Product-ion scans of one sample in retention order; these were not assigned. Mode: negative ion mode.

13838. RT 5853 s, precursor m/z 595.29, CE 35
223.06,4;
241.03,34;
279.25,100;
315.12,37;
340.53,3;
415.28,39;
539.44,2;
558.79,2;
577.66,3

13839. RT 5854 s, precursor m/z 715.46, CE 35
281.40,29;
282.31,8;
293.21,12;
294.30,16;
329.47,10;
347.59,4;
357.37,8;
359.25,10;
363.11,9;
365.51,7;
375.33,8;
377.34,3;
393.24,15;
403.37,4;
417.32,5;
431.28,18;
433.29,19;
436.38,5;
449.76,10;
461.31,4;
532.79,5;
543.41,4;
624.70,4;
625.43,7;
631.66,4;
647.41,13;
648.48,3;
649.64,4;
651.81,6;
669.10,45;
669.71,12;
671.03,17;
679.58,5;
696.64,100;
697.66,57;
713.55,3

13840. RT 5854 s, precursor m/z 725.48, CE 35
223.39,2;
255.40,4;
293.32,46;
295.33,5;
296.42,2;
311.27,5;
329.35,6;
345.38,3;
367.34,13;
557.64,3;
587.55,11;
597.55,2;
625.21,2;
653.48,4;
669.39,7;
671.85,5;
679.36,100;
687.41,2;
689.60,3;
705.06,6

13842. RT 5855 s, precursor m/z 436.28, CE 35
140.00,3;
152.85,3;
195.99,100;
239.24,11;
393.46,7;
417.45,2

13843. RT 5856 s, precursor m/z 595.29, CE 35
223.33,2;
241.01,29;
279.27,100;
315.16,37;
415.40,54;
531.36,3;
550.79,2;
567.11,2;
577.44,12;
578.58,5;
579.67,4

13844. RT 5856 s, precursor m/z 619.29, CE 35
223.08,5;
241.02,30;
242.13,6;
243.02,3;
259.36,7;
260.28,11;
303.27,45;
304.29,100;
305.38,12;
315.13,43;
316.19,16;
317.11,9;
333.02,5;
439.30,15;
440.20,50;
441.45,10;
602.27,3;
603.32,6

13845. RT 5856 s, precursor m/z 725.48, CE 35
229.48,3;
291.16,3;
293.32,44;
295.26,5;
327.11,5;
367.26,12;
369.21,3;
455.53,5;
587.38,4;
679.39,100;
689.41,3;
698.66,7;
706.77,8;
707.70,6

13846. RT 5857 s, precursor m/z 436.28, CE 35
139.91,4;
152.83,2;
195.96,100;
197.10,5;
239.36,12;
393.35,8;
394.44,2

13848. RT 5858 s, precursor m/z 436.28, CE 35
139.90,3;
153.03,3;
195.99,100;
239.28,15;
393.26,9

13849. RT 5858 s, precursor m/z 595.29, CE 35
222.94,5;
241.08,34;
279.30,100;
280.23,2;
315.19,44;
333.18,4;
339.51,2;
415.32,38;
451.39,3;
463.32,3;
533.59,2;
549.23,2;
576.88,4;
577.70,2

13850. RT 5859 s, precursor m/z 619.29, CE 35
223.13,6;
241.11,40;
241.99,10;
243.15,3;
259.37,11;
260.39,8;
303.32,55;
304.32,100;
305.35,13;
315.15,42;
316.19,22;
317.14,4;
333.30,3;
439.38,17;
440.30,49;
441.29,10

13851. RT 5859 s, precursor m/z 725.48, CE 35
255.02,2;
293.29,23;
295.38,6;
329.24,4;
367.37,12;
401.35,3;
477.53,3;
612.97,2;
679.26,100;
689.48,2;
707.18,4

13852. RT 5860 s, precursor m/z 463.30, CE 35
139.99,10;
152.96,3;
195.98,99;
197.01,4;
265.28,27;
266.41,5;
375.31,2;
401.33,83;
402.32,27;
403.33,100;
419.38,5;
421.30,2;
445.38,9;
446.61,9;
447.39,10;
448.47,4

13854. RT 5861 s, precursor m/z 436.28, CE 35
139.89,5;
152.92,2;
196.06,100;
239.25,12;
375.21,2;
393.33,10;
417.46,3

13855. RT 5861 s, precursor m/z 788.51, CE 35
279.35,100;
311.35,2;
321.02,2;
329.37,44;
417.36,3;
455.67,4;
456.37,13;
457.22,10;
458.15,14;
476.54,2;
508.35,9;
526.44,25;
751.55,4

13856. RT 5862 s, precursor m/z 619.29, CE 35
223.11,4;
241.09,36;
242.06,8;
242.92,3;
259.36,5;
260.36,11;
303.28,54;
304.23,100;
305.31,13;
315.14,46;
316.12,19;
317.25,5;
333.12,4;
439.27,17;
440.25,58;
441.25,9;
603.69,4

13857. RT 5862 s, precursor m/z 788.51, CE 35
279.23,100;
280.26,22;
329.38,54;
330.30,8;
456.17,8;
457.37,8;
458.30,9;
459.30,5;
465.18,2;
476.50,2;
508.34,12;
526.41,21;
527.43,4;
751.40,2

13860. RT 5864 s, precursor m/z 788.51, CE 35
261.50,2;
279.25,100;
329.31,38;
454.18,3;
455.25,3;
456.34,43;
457.30,29;
458.28,23;
465.18,3;
476.28,5;
508.43,8;
526.38,25;
726.61,2;
750.26,7;
750.91,2;
751.79,8;
752.46,4

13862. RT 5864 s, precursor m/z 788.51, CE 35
279.25,100;
280.35,19;
311.38,3;
329.30,53;
330.32,8;
456.32,4;
457.14,3;
458.30,18;
459.33,9;
463.10,2;
508.39,7;
526.33,26;
527.39,9

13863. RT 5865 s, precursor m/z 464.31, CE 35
139.90,3;
403.34,100;
404.37,44;
405.41,2;
421.46,4

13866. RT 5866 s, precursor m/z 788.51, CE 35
279.31,100;
329.27,46;
456.20,17;
457.24,13;
458.20,27;
465.36,2;
508.49,5;
526.37,20;
750.72,8;
751.83,3;
752.63,3

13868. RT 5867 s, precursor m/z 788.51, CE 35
279.28,100;
280.39,24;
329.33,40;
330.36,10;
456.31,4;
457.17,3;
458.23,10;
459.19,5;
465.37,4;
476.27,5;
508.38,9;
509.37,8;
526.31,16;
527.26,5;
661.62,2;
753.30,2

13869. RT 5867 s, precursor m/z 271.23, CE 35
135.97,3;
151.31,4;
169.14,4;
183.19,10;
202.77,6;
204.82,4;
209.30,2;
211.19,8;
213.07,10;
216.08,2;
223.50,8;
225.24,41;
227.16,34;
228.93,4;
234.25,3;
235.24,6;
241.20,7;
243.04,6;
244.77,11;
251.44,2;
253.15,100;
255.22,46

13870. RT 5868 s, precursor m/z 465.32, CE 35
139.88,3;
403.34,100;
404.37,54;
405.38,2;
421.45,5;
447.38,3

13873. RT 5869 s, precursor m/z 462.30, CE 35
139.85,8;
196.08,97;
197.09,8;
208.92,3;
265.34,20;
266.31,9;
401.27,56;
402.33,39;
403.43,100;
419.44,5;
445.45,14;
446.53,5;
447.32,19;
448.36,7

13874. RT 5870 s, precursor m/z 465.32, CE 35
139.97,3;
196.14,2;
403.39,100;
404.38,81;
405.33,3;
421.39,4;
422.51,4;
447.34,10

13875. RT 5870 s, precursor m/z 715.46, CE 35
282.28,18;
286.27,32;
293.34,28;
295.31,53;
329.29,33;
354.04,50;
356.24,14;
359.88,17;
367.21,21;
401.50,30;
404.52,14;
419.21,34;
433.51,18;
447.38,19;
454.29,13;
464.95,43;
531.77,15;
596.73,29;
598.54,15;
604.79,16;
607.40,28;
629.80,70;
637.55,14;
647.40,18;
658.40,22;
670.36,19;
671.67,17;
672.76,41;
678.43,15;
679.49,56;
680.91,65;
681.76,14;
684.03,25;
697.61,100;
698.51,36;
699.82,38

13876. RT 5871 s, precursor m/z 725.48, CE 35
243.29,2;
246.92,3;
253.29,3;
277.43,4;
282.45,3;
293.17,31;
295.18,4;
296.34,13;
311.13,5;
329.47,2;
351.21,3;
367.44,13;
368.37,3;
429.20,4;
431.14,2;
436.67,5;
481.39,8;
487.09,3;
497.35,2;
515.95,4;
605.34,4;
606.68,8;
634.66,4;
638.77,4;
656.63,7;
663.44,3;
679.71,92;
680.47,100;
682.67,2;
687.91,4;
690.21,4;
690.84,2

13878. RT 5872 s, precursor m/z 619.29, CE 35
223.08,3;
241.04,26;
259.32,12;
303.26,100;
304.25,20;
315.14,45;
316.23,5;
333.18,3;
439.23,57;
440.30,9

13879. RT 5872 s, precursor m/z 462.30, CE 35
139.99,6;
152.78,2;
195.98,96;
265.31,20;
401.40,100;
419.27,6;
426.20,3;
443.35,2;
445.46,11;
447.30,13

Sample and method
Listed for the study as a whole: food metagenome, blank sample
Instrument: LTQ-FT (Thermo Fisher Scientific)
Sample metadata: food: Pork hum; organism: food metagenome
Title: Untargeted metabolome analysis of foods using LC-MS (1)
